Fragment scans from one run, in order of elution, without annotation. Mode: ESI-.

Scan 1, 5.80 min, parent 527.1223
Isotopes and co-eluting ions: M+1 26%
118.049:8 152.993:8 153.009:5 245.043:100 259.094:8 316.014:5 386.078:28

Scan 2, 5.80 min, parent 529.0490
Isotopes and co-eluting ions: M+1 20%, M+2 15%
152.995:10 171.007:4 245.045:100 246.045:6 386.080:6

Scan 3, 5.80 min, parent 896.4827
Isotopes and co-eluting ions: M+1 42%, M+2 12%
896.472:100

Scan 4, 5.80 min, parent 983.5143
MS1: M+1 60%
896.477:55 897.491:9 983.506:100

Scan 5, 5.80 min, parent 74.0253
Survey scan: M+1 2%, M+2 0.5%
45.000:23 74.027:100

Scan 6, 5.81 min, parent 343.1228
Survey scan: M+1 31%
59.012:15 66.037:23 73.032:8 74.027:47 78.956:8 86.022:8 89.025:8 118.056:100 130.082:15 140.035:23 144.996:8 145.098:8 146.078:15 147.010:8 151.101:8 166.060:15 171.009:15 181.068:15 193.027:15 235.066:15 245.052:23 281.076:15

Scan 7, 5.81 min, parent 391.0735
74.027:60 100.008:40 110.048:20 118.051:60 123.054:20 155.049:40 158.045:40 164.043:40 169.052:40 176.043:40 176.054:40 176.084:40 178.064:40 204.082:60 204.090:40 218.060:80 261.092:40 264.041:40 293.074:60 299.106:100 305.090:40 345.072:40

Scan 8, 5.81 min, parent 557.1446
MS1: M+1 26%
78.960:4 118.051:13 152.993:13 173.088:4 204.076:4 218.060:4 245.047:100 259.082:22 270.048:4 293.076:9 305.080:4 334.068:4 372.060:4 438.182:4 539.290:4

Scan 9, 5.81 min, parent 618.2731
118.053:9 245.041:22 259.089:18 385.187:4 413.178:4 423.131:4 500.202:4 526.214:4 530.225:4 556.216:4 557.264:4 574.242:13 574.282:9 575.246:4 588.253:9 588.283:4 600.241:4 618.273:100

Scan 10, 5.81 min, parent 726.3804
259.094:9 386.072:5 422.105:5 504.110:5 541.093:5 574.255:5 585.122:9 618.227:5 618.255:14 645.101:5 696.351:9 697.357:5 726.380:100

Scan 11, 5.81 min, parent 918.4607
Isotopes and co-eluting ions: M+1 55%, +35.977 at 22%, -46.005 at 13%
245.034:3 259.096:6 618.266:6 661.304:3 726.316:3 726.357:6 726.384:12 727.373:3 858.181:3 888.459:65 889.456:15 889.490:3 900.423:9 915.556:3 918.449:100

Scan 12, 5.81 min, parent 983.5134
726.365:1 888.442:1 888.476:1 918.445:1 918.475:1 919.463:1 919.497:1 980.420:1 983.511:100

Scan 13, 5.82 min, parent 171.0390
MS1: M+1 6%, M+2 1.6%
74.026:100

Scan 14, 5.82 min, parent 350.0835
41.996:33 67.028:33 74.007:33 74.030:100 118.053:33 120.016:33 127.056:33 151.089:67 154.068:100 174.011:33 184.987:33 190.977:33 195.072:67 231.027:67

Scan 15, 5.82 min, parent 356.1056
74.030:11 118.051:100 171.077:8 215.064:8 215.107:5 232.070:5 259.089:8

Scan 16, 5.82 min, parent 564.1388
61.986:5 118.042:5 118.053:11 200.045:5 259.094:100 260.088:5 319.042:5 422.105:5 501.221:5 515.206:5 515.235:11

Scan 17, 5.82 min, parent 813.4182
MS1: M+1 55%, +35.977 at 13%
118.045:3 118.057:6 200.053:6 259.080:6 259.096:10 400.121:3 422.120:6 783.356:3 795.393:3 813.410:100

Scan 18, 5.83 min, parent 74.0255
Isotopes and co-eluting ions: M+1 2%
42.000:10 45.003:29 58.012:10 74.028:100

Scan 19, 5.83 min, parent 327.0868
78.962:66 79.958:6 80.967:12 96.972:6 100.019:6 118.052:4 144.050:8 152.995:79 171.007:57 207.041:100 245.045:10

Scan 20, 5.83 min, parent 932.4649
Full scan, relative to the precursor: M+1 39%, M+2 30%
259.082:20 259.098:40 671.379:20 671.409:40 701.336:20 701.395:100 702.382:20 702.415:20 721.031:20 773.093:20 826.979:20 871.046:20 872.021:20 873.079:20 873.378:20

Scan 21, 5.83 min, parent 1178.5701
259.094:75 643.110:25 701.414:25 932.443:100 933.456:25 933.499:25 940.437:25 1012.089:25 1059.525:25 1118.144:25 1118.182:25 1118.248:25 1118.506:25 1118.558:25 1118.600:25 1146.533:25 1147.561:25 1148.541:75 1148.589:100 1148.618:50 1160.573:50 1160.587:50

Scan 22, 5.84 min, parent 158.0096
42.002:24 60.024:8 60.993:8 61.993:32 71.018:24 72.043:8 72.990:8 72.998:16 74.027:100 76.026:8

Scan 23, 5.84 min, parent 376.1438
74.026:50 115.044:50 118.048:100 221.087:50 247.114:50 256.087:50

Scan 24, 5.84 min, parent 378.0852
74.030:50 118.054:100 123.020:50 158.029:25 215.065:25 263.094:25 281.108:25

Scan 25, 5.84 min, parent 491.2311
100.036:20 101.025:20 118.048:20 119.035:20 130.083:20 185.087:20 215.070:60 226.155:20 231.031:20 267.077:20 270.147:100 306.052:20 350.183:20 383.203:40 461.259:20 491.230:40

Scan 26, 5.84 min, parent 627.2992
539.244:50 583.294:100 612.319:50 627.291:100

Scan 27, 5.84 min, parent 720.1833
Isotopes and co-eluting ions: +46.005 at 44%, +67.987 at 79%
215.067:8 259.091:100 341.084:8 400.121:17 400.129:8 563.150:8 579.110:8 627.287:17

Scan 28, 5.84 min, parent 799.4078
118.054:9 259.087:28 485.253:19 492.214:9 498.262:9 639.335:9 658.134:9 767.365:9 799.400:100

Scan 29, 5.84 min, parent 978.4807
259.096:40 645.325:20 661.336:20 799.392:60 799.424:60 888.429:20 888.454:20 900.410:20 900.456:40 918.453:100 919.483:20 949.373:20

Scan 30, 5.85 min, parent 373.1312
59.011:15 74.026:59 78.960:29 87.061:15 88.038:29 96.970:15 113.031:15 118.048:15 141.066:15 152.992:15 154.006:15 154.015:15 158.087:15 159.098:29 171.005:29 171.016:15 171.038:29 181.056:15 188.063:29 198.098:15 210.055:15 232.089:100

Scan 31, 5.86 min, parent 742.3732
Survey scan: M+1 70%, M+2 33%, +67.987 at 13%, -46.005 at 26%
259.091:11 282.047:6 349.156:11 447.205:6 460.104:6 544.228:6 563.133:6 585.135:6 585.162:6 588.293:11 589.279:6 654.104:6 655.017:6 724.351:6 724.430:6 742.380:100

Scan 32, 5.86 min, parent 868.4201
200.047:20 259.091:40 645.189:20 667.098:20 742.162:20 742.353:60 749.345:20 786.182:20 808.204:20 831.377:20 846.386:40 846.415:100 846.906:60 853.391:40

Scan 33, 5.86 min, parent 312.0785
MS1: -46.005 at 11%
72.991:5 74.026:96 118.051:100 124.008:21 180.023:5 215.065:5

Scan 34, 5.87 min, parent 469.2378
118.046:7 127.054:7 130.088:100 158.091:7 180.110:7 181.062:7 183.106:7 196.074:14 210.077:7 215.061:7 226.113:7 227.103:28 255.146:7 259.082:7 303.051:14 327.156:28 447.208:14

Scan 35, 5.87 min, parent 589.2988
118.048:25 200.047:25 227.107:25 349.129:25 350.133:25 385.054:25 449.011:25 469.218:25 483.274:25 545.278:75 559.279:25 589.306:100

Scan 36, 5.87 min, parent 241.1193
41.998:30 59.011:15 71.017:15 78.962:100 82.070:15 89.023:15 96.974:60 120.977:30 141.096:15

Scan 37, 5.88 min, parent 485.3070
130.088:33 173.089:33 186.120:67 359.044:33 455.222:33 485.312:100

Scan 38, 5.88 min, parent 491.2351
59.009:8 89.029:15 100.040:8 116.070:15 118.052:15 130.085:8 153.072:15 169.134:8 171.034:8 215.059:8 269.312:8 270.149:100 290.022:8 349.132:8 398.198:8 491.236:52

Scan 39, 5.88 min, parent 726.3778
118.048:6 259.089:6 270.149:4 459.441:2 469.218:2 469.236:2 491.245:2 585.135:2 585.162:2 585.196:2 645.150:2 645.172:2 682.336:2 696.362:4 696.403:4 708.398:2 724.041:2 726.368:100

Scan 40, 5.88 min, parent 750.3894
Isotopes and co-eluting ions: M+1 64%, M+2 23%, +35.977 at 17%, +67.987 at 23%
259.082:7 607.108:7 689.106:7 720.363:7 726.372:83 726.425:7 727.368:14 727.380:14 736.351:7 750.396:100

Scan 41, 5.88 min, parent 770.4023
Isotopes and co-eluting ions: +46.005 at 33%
118.056:18 259.096:27 682.082:9 682.108:9 682.156:9 682.971:9 711.265:18 726.133:9 726.349:36 726.372:71 726.402:18 727.372:9 740.314:9 750.334:9 750.388:36 751.358:9 770.392:100

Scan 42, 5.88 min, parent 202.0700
45.001:9 72.041:18 72.048:100 74.028:79 96.046:51 118.048:27 140.038:18

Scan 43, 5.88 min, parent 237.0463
74.026:100 118.052:47

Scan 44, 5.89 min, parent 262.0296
59.018:67 74.026:100 101.007:33 105.017:33 110.070:67 118.046:33 118.056:33 119.055:33 161.032:33 171.031:33

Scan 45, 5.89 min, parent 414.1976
42.003:33 78.958:67 88.040:33 118.056:67 152.999:100 170.093:33 171.005:67 171.020:33 172.072:33 181.052:33 187.111:33 253.005:33 256.126:33 307.924:33 384.202:33 414.201:67

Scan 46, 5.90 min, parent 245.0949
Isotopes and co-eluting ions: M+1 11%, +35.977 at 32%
43.001:19 72.010:8 72.014:5 72.029:13 78.957:36 96.967:5 100.021:100 144.047:57 152.995:8 170.999:5 245.097:5

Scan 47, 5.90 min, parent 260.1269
74.025:100 75.030:25 78.956:6 100.019:10 118.051:68 119.051:46 128.035:10 128.045:6 129.039:13 130.090:20 131.092:22 140.033:6 144.047:10 152.995:6 180.118:6 198.132:10

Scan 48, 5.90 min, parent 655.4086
89.027:20 113.022:20 118.054:60 119.033:40 142.049:20 161.044:20 238.117:20 259.080:20 263.076:20 457.242:20 611.304:40 612.023:60 625.353:40 655.401:100

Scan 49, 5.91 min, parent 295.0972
40.021:17 58.026:17 61.988:17 73.013:51 74.024:34 89.028:17 93.049:34 99.053:34 99.059:17 110.072:34 133.029:17 136.046:17 137.031:17 143.052:51 154.062:100

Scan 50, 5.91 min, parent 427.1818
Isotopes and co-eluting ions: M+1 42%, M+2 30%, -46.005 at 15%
74.026:33 98.024:33 118.051:67 153.070:67 173.091:67 211.107:100 211.119:33 215.119:67 252.100:67 259.030:33 281.158:33 323.161:33 367.143:33 367.162:67 397.150:33 397.172:67 427.184:100

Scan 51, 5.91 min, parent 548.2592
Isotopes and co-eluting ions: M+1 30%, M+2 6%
78.957:10 89.024:10 113.035:10 118.051:75 187.097:10 284.115:10 301.139:19 301.153:19 319.051:10 341.110:10 363.070:10 384.169:19 384.186:48 384.213:10 428.212:48 443.223:10 466.070:19 504.233:60 508.143:10 531.218:10 548.258:100

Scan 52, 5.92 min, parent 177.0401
109.042:100

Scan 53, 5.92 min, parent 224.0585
59.013:100 60.020:100 74.024:50 140.033:50 145.099:50

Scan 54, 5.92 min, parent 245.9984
61.987:50 74.024:50 78.957:50 100.019:50 101.025:100 105.023:100 118.048:50 131.038:100 140.083:100 145.054:50 172.109:50 184.061:50

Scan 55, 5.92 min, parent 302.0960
61.992:67 74.028:100 78.961:100 118.048:67 131.045:100 131.053:67 145.098:33 161.059:67 171.005:33 184.981:33 217.110:67

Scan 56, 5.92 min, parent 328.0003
42.000:50 74.022:50 118.054:100 187.072:50 201.964:50 231.035:50 267.075:50

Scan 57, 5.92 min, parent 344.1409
74.030:50 118.046:50 119.055:50 146.074:50 151.065:50 187.074:50 203.103:100

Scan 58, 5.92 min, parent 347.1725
46.995:50 59.014:50 88.038:100 113.025:50 151.058:50 213.024:50 226.990:50 235.003:50 258.122:50

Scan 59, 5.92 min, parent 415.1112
61.990:50 72.920:50 72.995:100 72.998:50 118.048:100 297.071:50

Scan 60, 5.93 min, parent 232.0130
72.989:20 74.025:100 101.005:40 131.014:40

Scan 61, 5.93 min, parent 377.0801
118.048:33 143.045:33 160.010:33 195.047:100 202.077:33 210.083:33 259.102:33

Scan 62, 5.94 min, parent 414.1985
88.042:50 104.040:50 118.052:50 167.081:50 256.123:50 384.144:50 384.180:100

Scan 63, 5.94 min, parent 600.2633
217.118:100 414.200:14 556.272:14

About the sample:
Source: Homo sapiens
Mass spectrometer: ABI Sciex 6600 TripleTOF
This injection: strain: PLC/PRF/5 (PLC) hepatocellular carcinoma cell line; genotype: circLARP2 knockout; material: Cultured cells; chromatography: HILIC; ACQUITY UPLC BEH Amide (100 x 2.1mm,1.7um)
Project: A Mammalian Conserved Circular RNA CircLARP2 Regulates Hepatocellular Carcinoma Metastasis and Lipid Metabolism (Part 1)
